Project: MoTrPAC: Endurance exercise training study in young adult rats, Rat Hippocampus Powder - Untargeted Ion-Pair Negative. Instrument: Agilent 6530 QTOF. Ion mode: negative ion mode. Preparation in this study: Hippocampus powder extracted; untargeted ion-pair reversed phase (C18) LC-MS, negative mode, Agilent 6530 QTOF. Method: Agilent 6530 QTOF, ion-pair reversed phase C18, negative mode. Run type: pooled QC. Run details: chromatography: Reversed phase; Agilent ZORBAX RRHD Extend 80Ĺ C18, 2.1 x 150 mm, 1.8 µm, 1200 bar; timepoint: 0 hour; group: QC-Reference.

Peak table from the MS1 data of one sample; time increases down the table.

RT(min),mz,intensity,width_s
17.15,914.577,2.9e3,11
17.15,723.554,2.9e3,6
17.15,1055.890,2.8e3,7
17.15,544.281,2.3e3,19
17.15,639.576,1.9e3,8
17.15,587.501,1.3e3,6
17.15,850.554,1.2e3,11
17.15,741.641,1.2e3,4
17.15,646.216,1.2e3,6
17.16,640.267,2.4e3,7
17.16,383.316,1.4e3,7
17.16,725.244,1.3e3,7
17.18,838.560,1.9e3,15
17.18,447.333,1.2e3,6
17.20,636.010,1.9e3,24
17.20,707.554,1.7e3,11
17.20,855.570,1.4e3,7
17.20,904.551,1.2e3,19
17.20,590.444,1.0e3,10
17.21,756.518,1.8e3,11
17.21,830.554,1.4e3,9
17.21,492.339,1.2e3,11
17.23,621.401,4.2e3,7
17.23,684.398,3.2e3,8
17.23,446.332,2.3e3,8
17.23,480.927,1.3e3,20
17.23,816.514,1.2e3,15
17.25,377.190,1.7e3,11
17.25,491.320,1.5e3,15
17.25,794.579,1.4e3,5
17.25,706.378,1.4e3,5
17.26,373.311,1.9e3,8
17.26,472.347,1.8e3,9
17.26,477.304,1.5e3,7
17.28,745.604,1.7e3,14
17.28,896.632,1.3e3,6
17.30,803.621,1.8e3,15
17.30,850.541,1.1e3,6
17.30,875.557,1.1e3,14
17.31,901.576,1.4e3,16
17.31,1051.532,1.0e3,12
17.33,1053.501,2.8e3,21
17.36,379.283,3.4e3,7
17.36,839.488,2.6e3,9
17.36,966.558,1.7e3,17
17.38,382.258,3.0e3,6
17.38,903.574,1.6e3,25
17.38,759.572,1.1e3,18
17.40,965.910,1.3e3,7
17.41,778.580,1.3e3,16
17.43,335.295,3.7e3,8
17.43,781.521,1.9e3,14
17.43,901.591,1.7e3,23
17.43,912.578,1.4e3,14
17.45,461.285,1.3e3,9
17.46,876.589,1.0e3,23
